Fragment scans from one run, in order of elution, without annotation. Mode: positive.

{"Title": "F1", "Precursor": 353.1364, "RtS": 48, "ms2": [[151.0236, 13.7], [191.0575, 16.9], [209.0617, 11.5], [218.8593, 12.2], [219.0495, 66.1], [220.0534, 17.6], [234.9472, 13.5], [237.0644, 100.0], [266.9574, 12.5], [307.1481, 26.0]]}

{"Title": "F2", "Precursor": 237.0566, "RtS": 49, "ms2": [[133.0127, 15.1], [167.0164, 13.0], [171.0353, 12.3], [173.0471, 22.2], [191.0559, 53.5], [209.0695, 39.3], [210.0716, 14.6], [217.0339, 12.2], [219.0523, 100.0], [220.0621, 15.5]]}

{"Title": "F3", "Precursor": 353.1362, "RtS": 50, "ms2": [[191.0567, 40.9], [209.0488, 14.6], [219.0499, 94.0], [237.0624, 100.0], [269.9109, 15.2], [272.8770, 14.0], [288.9217, 13.8], [307.1418, 68.2], [308.1671, 12.6], [345.2290, 18.3]]}

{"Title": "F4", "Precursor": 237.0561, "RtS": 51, "ms2": [[133.0158, 8.9], [151.0291, 16.0], [170.0437, 8.5], [173.0357, 11.0], [175.0025, 8.7], [182.9355, 8.4], [191.0584, 65.6], [193.0061, 7.7], [209.0681, 48.4], [219.0556, 100.0]]}

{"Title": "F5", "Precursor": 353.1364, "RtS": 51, "ms2": [[191.0557, 11.4], [207.0575, 5.9], [209.0685, 19.7], [219.0546, 24.9], [237.0652, 100.0], [238.0726, 10.2], [240.1957, 5.9], [255.0440, 6.1], [307.1412, 28.8], [308.1423, 6.3]]}

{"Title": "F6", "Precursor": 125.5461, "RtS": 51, "ms2": [[116.5458, 100.0]]}

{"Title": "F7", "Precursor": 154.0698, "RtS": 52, "ms2": [[93.0727, 59.8], [105.0369, 42.9], [114.0431, 100.0], [115.0008, 33.2], [118.0957, 40.7], [125.0027, 47.8], [133.0101, 32.3], [134.0569, 85.5], [135.0224, 51.8], [136.1048, 34.1]]}

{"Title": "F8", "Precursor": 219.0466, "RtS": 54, "ms2": [[133.0135, 46.1], [151.0299, 40.7], [158.0842, 43.4], [169.0379, 52.5], [178.9759, 33.0], [180.1250, 42.1], [184.9677, 38.9], [191.0625, 100.0], [193.0362, 50.2], [209.0719, 71.5]]}

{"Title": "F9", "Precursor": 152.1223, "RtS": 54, "ms2": [[86.8982, 2.1], [105.0380, 15.0], [117.0919, 42.9], [133.0159, 7.7], [135.0995, 100.0], [135.8655, 3.5], [152.1262, 24.9]]}

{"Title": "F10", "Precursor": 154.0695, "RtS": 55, "ms2": [[110.0768, 31.1], [113.0352, 70.8], [118.0915, 100.0], [125.0497, 59.0], [125.1028, 74.6], [137.0191, 32.3], [144.0251, 77.0]]}

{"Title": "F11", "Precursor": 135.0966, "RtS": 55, "ms2": [[77.0570, 21.4], [97.9854, 22.3], [111.0321, 24.6], [117.0908, 100.0], [118.0939, 30.9], [119.0022, 21.4]]}

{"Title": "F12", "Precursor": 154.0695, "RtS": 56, "ms2": [[111.0427, 100.0], [113.0691, 82.0], [125.0540, 72.2], [133.0545, 76.0], [136.1047, 76.7], [136.1355, 85.8]]}

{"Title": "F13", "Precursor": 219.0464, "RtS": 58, "ms2": [[113.0046, 44.6], [141.0950, 31.8], [149.0103, 32.3], [151.0248, 48.7], [173.0590, 42.0], [189.0415, 71.8], [191.0571, 100.0], [199.9981, 39.0], [209.0728, 55.4]]}

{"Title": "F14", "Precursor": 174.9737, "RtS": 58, "ms2": [[125.0044, 18.2], [131.9738, 58.6], [156.9726, 85.9], [157.0873, 100.0]]}

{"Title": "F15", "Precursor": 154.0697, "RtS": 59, "ms2": [[87.0273, 6.2], [105.0380, 10.1], [114.0414, 10.4], [118.9445, 6.3], [119.0962, 5.2], [125.0269, 9.3], [134.0590, 6.5], [136.9509, 6.5], [151.0235, 6.6], [154.0731, 100.0]]}

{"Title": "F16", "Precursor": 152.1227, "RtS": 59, "ms2": [[105.0426, 15.1], [107.0517, 12.0], [116.9757, 17.4], [117.0904, 77.4], [117.8816, 2.2], [134.9831, 9.9], [135.1021, 100.0], [136.1236, 9.2], [152.1257, 10.5]]}

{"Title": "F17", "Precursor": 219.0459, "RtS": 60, "ms2": [[87.0281, 48.5], [133.0171, 63.4], [147.0316, 41.0], [151.0276, 84.6], [158.0880, 45.4], [186.0884, 36.6], [189.0481, 39.2], [199.9972, 47.6], [201.9691, 44.5], [209.0665, 100.0]]}

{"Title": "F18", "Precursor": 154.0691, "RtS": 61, "ms2": [[106.9631, 51.2], [125.0538, 100.0], [134.0536, 78.7], [136.9536, 37.8], [146.8425, 22.6], [147.9586, 11.0], [151.0335, 29.3]]}

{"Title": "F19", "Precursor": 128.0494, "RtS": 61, "ms2": [[96.0342, 36.0], [105.0613, 5.5], [114.0423, 50.0], [116.5445, 100.0], [125.8073, 6.2]]}

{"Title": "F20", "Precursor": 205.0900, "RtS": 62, "ms2": [[142.9931, 8.0], [144.0802, 7.6], [144.9894, 7.9], [145.9231, 7.9], [146.0576, 14.5], [177.0927, 7.4], [186.0069, 8.8], [186.9408, 9.6], [188.0689, 100.0], [189.0704, 33.7]]}

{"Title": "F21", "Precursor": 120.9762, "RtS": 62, "ms2": [[84.9587, 100.0], [102.0117, 29.2], [102.9673, 73.2], [104.0746, 21.4], [118.0395, 17.2]]}

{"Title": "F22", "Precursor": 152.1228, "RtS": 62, "ms2": [[106.9899, 8.9], [117.0907, 21.0], [117.1347, 11.6], [123.0140, 16.9], [132.9982, 12.8], [134.9907, 11.0], [135.0997, 100.0], [135.1385, 14.3], [142.0500, 15.7], [152.1264, 29.3]]}

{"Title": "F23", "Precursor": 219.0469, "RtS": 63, "ms2": [[84.0427, 39.8], [113.0571, 100.0], [124.9826, 17.5], [139.1334, 17.5], [157.0518, 83.5], [158.0844, 54.4], [189.0391, 46.6], [191.0540, 35.9], [191.0698, 50.5], [209.0699, 68.0]]}

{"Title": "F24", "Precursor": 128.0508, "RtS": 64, "ms2": [[105.0362, 49.8], [108.9852, 23.1], [114.0428, 100.0], [116.0285, 45.5], [117.0148, 18.8]]}

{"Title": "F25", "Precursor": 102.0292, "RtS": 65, "ms2": [[88.0193, 69.9], [90.5238, 36.4], [97.0257, 24.6], [99.5295, 100.0]]}

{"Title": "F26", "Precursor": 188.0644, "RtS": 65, "ms2": [[118.0654, 12.9], [125.9852, 7.0], [144.0701, 8.5], [144.1078, 1.5], [146.0581, 33.7], [146.1048, 9.1], [147.0630, 8.8], [162.0041, 12.7], [180.0681, 2.5], [188.0681, 100.0]]}

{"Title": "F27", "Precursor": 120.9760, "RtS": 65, "ms2": [[84.9582, 95.1], [88.0236, 18.3], [90.9210, 4.2], [102.9695, 100.0]]}

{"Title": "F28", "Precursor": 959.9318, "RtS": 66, "ms2": [[341.9241, 42.6], [511.0809, 100.0], [622.8446, 64.3], [642.8897, 40.9], [677.9834, 41.7], [792.9109, 48.7], [806.7979, 44.4], [809.3345, 70.4], [872.5550, 42.6], [958.0126, 100.0]]}

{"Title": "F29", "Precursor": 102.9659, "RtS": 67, "ms2": [[84.9590, 100.0], [87.0419, 16.6], [97.0344, 31.5], [102.9673, 22.9]]}

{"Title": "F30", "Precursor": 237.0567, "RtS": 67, "ms2": [[115.0020, 44.9], [164.1071, 31.5], [175.0885, 30.0], [184.8813, 29.3], [191.0585, 48.4], [193.0361, 28.3], [209.0690, 79.9], [210.0774, 37.1], [218.8740, 31.1], [219.0507, 100.0]]}

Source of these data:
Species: Homo sapiens
MS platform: maXis
Preparation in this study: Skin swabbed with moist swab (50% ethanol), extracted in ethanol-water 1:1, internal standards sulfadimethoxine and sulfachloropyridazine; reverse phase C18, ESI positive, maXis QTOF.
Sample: extract: ethanol-water 1:1; clinical group: healthy; method: C18 reverse phase, ESI positive, maXis; material: facial skin swab
Data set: Shiseido skin samples
